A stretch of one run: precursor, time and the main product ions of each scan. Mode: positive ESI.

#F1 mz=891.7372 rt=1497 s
mz <- c(146.9808, 306.8001, 314.3517, 340.3938, 492.6937, 708.6664, 754.0880, 832.6675, 879.2032, 885.1151)
intensity <- c(27, 23, 20, 20, 22, 100, 22, 40, 25, 22)

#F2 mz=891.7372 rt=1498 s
mz <- c(609.4116, 636.9287, 637.6434, 638.8254, 708.7789, 809.5959, 823.7448, 831.7342, 832.8094, 833.8195)
intensity <- c(5, 6, 5, 5, 7, 5, 12, 7, 100, 6)

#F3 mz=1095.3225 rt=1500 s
mz <- c(309.3575, 704.2742, 779.5204, 873.7179, 891.8243, 894.6620, 1009.9482, 1012.9227, 1037.7699, 1074.9386)
intensity <- c(61, 93, 52, 47, 46, 54, 50, 50, 100, 99)

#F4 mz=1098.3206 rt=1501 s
mz <- c(730.4357, 837.6837, 863.5728, 928.7564, 986.8444, 1030.7722, 1037.7668, 1039.9137, 1080.2692, 1081.6802)
intensity <- c(38, 20, 45, 18, 29, 59, 23, 27, 100, 26)

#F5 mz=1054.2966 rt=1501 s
mz <- c(149.0449, 221.0844, 225.0430, 281.0509, 299.0616, 341.0180, 355.0702, 356.0700, 359.0287, 415.0367)
intensity <- c(70, 83, 49, 72, 73, 52, 100, 46, 45, 35)

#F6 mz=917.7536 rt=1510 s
mz <- c(635.5421, 636.6098, 637.5772, 663.5417, 835.6729, 857.5358, 858.6049, 859.7009, 885.7782, 917.7491)
intensity <- c(8, 5, 4, 5, 4, 6, 4, 4, 11, 100)

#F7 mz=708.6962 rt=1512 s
mz <- c(341.1457, 582.3911, 631.6138, 632.6055, 648.4576, 650.5850, 651.5627, 681.7662, 690.6125, 691.7559)
intensity <- c(3, 4, 3, 57, 3, 100, 4, 4, 12, 4)

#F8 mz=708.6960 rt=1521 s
mz <- c(311.2632, 339.3575, 341.2175, 409.3821, 437.5018, 632.7335, 650.6625, 673.6626, 690.6924, 691.6573)
intensity <- c(17, 14, 57, 19, 29, 30, 61, 88, 69, 100)

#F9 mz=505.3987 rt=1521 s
mz <- c(281.2390, 283.0786, 329.3690, 371.0892, 447.1910, 469.5351, 486.8566, 487.5027, 488.4942, 497.1243)
intensity <- c(23, 33, 15, 19, 41, 23, 19, 100, 35, 14)

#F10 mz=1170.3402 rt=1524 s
mz <- c(845.9015, 900.4915, 1113.7516, 1117.7079, 1124.2384, 1127.9642, 1152.8906)
intensity <- c(67, 58, 57, 72, 34, 59, 100)

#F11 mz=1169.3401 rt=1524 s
mz <- c(383.1375, 874.1467, 1010.0867, 1086.8578, 1111.4338, 1133.4598, 1151.4550)
intensity <- c(55, 23, 45, 44, 28, 32, 100)

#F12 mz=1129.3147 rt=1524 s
mz <- c(149.0449, 221.0846, 225.0428, 239.0949, 281.0511, 285.0097, 299.0619, 341.0184, 355.0701, 359.0289)
intensity <- c(77, 100, 55, 29, 70, 32, 54, 59, 76, 47)

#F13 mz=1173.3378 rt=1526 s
mz <- c(545.8183, 793.5165, 839.7629, 891.4037, 919.6281, 1088.2810, 1091.5260, 1113.8412, 1139.1315, 1155.7822)
intensity <- c(41, 76, 53, 34, 52, 76, 36, 100, 50, 49)

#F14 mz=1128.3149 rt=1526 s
mz <- c(149.0448, 221.0844, 225.0429, 239.0949, 281.0509, 285.0097, 299.0616, 341.0178, 355.0702, 359.0282)
intensity <- c(65, 92, 56, 32, 69, 34, 57, 69, 100, 59)

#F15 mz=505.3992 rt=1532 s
mz <- c(253.0287, 283.1783, 329.2678, 445.3635, 447.2168, 463.3158, 487.5001, 488.4154, 489.3550, 497.1770)
intensity <- c(14, 14, 12, 24, 47, 16, 100, 27, 11, 33)

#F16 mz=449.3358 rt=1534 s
mz <- c(141.1621, 288.8992, 290.0525, 291.0931, 308.2264, 309.2463, 389.2399, 391.2392, 431.4134, 432.3438)
intensity <- c(64, 49, 100, 99, 33, 40, 37, 31, 94, 26)

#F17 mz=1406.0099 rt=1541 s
mz <- c(553.5194, 577.4438, 827.5963, 1130.7736, 1321.3767, 1323.1842, 1348.3750, 1388.0417, 1389.3208, 1396.4661)
intensity <- c(31, 72, 49, 45, 53, 36, 37, 53, 100, 36)

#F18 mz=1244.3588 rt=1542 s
mz <- c(867.4186, 896.9174, 913.8659, 928.9147, 988.4226, 1185.3428, 1187.2834, 1213.7101, 1226.9628, 1228.1687)
intensity <- c(17, 18, 25, 17, 32, 39, 44, 27, 100, 55)

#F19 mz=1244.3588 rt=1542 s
mz <- c(767.9551, 803.7576, 837.7766, 895.7304, 896.7927, 906.2773, 924.6928, 1111.8755, 1197.1506, 1203.8986)
intensity <- c(86, 61, 73, 100, 32, 82, 35, 75, 51, 55)

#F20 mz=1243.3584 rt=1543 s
mz <- c(622.2605, 905.4351, 922.8461, 923.8201, 1110.8309, 1149.3662, 1184.0830, 1184.9801, 1224.9218, 1225.8953)
intensity <- c(19, 20, 21, 27, 55, 26, 19, 25, 100, 87)

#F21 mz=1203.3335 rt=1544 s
mz <- c(281.0706, 341.0960, 355.1132, 356.1525, 429.0726, 430.0805, 431.0505, 503.1516, 504.2177, 1187.2495)
intensity <- c(47, 54, 67, 27, 100, 39, 41, 40, 33, 24)

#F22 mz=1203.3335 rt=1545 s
mz <- c(280.9870, 341.0107, 342.0550, 355.0339, 356.1284, 429.0327, 430.1285, 503.1249, 504.1354, 1186.2715)
intensity <- c(49, 48, 15, 89, 28, 100, 81, 48, 34, 30)

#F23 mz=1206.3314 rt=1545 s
mz <- c(281.0670, 282.9902, 355.0650, 356.0609, 357.1131, 429.0842, 430.0635, 431.0528, 504.2983, 506.1474)
intensity <- c(40, 29, 68, 29, 42, 61, 58, 100, 39, 30)

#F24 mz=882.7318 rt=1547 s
mz <- c(197.0271, 237.0434, 395.3475, 531.5582, 545.5740, 599.5256, 601.5986, 625.5768, 681.6082, 865.6711)
intensity <- c(100, 8, 4, 4, 4, 6, 4, 4, 35, 48)

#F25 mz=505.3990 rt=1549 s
mz <- c(253.1034, 343.0642, 407.4456, 423.0436, 437.1942, 447.2861, 463.2698, 487.4851, 488.3717, 497.1315)
intensity <- c(11, 10, 11, 17, 13, 32, 15, 100, 13, 14)

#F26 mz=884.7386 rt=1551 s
mz <- c(197.0389, 198.0351, 199.1447, 603.6017, 682.7194, 683.6537, 743.6453, 797.4888, 867.0268, 867.7408)
intensity <- c(100, 55, 15, 9, 16, 45, 13, 10, 11, 90)

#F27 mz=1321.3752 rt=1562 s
mz <- c(738.6123, 1092.7526, 1175.0232, 1210.3600, 1216.9207, 1228.9022, 1232.7168, 1236.3596, 1285.4607, 1303.8093)
intensity <- c(42, 49, 65, 39, 47, 50, 40, 73, 60, 100)

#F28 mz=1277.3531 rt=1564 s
mz <- c(281.1055, 341.0856, 355.0613, 356.0914, 429.0594, 430.0432, 431.1812, 503.2456, 504.1910, 1261.2355)
intensity <- c(46, 38, 100, 62, 70, 43, 35, 36, 22, 26)

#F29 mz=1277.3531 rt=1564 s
mz <- c(281.0541, 325.0145, 341.0330, 342.0744, 355.0519, 356.0927, 429.0291, 430.0767, 503.1079, 504.1766)
intensity <- c(37, 19, 34, 18, 100, 33, 93, 50, 39, 42)

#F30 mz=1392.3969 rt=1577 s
mz <- c(849.6654, 873.6339, 1007.5734, 1334.4479, 1346.8881, 1351.5476, 1365.3104, 1375.4396, 1376.2849, 1376.9985)
intensity <- c(43, 35, 32, 56, 32, 79, 33, 100, 71, 42)

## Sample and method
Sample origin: Homo sapiens
MS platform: LTQ Orbitrap Velos
Material: cultured cells (lipid extract)
Strain: Huh7 cell line
Treatment: mock infection
Time: 24 h post infection
Method: positive ion mode lipidomics, LC-MS/MS
Title: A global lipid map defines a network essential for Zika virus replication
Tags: lipidomics, Zika virus
Accession: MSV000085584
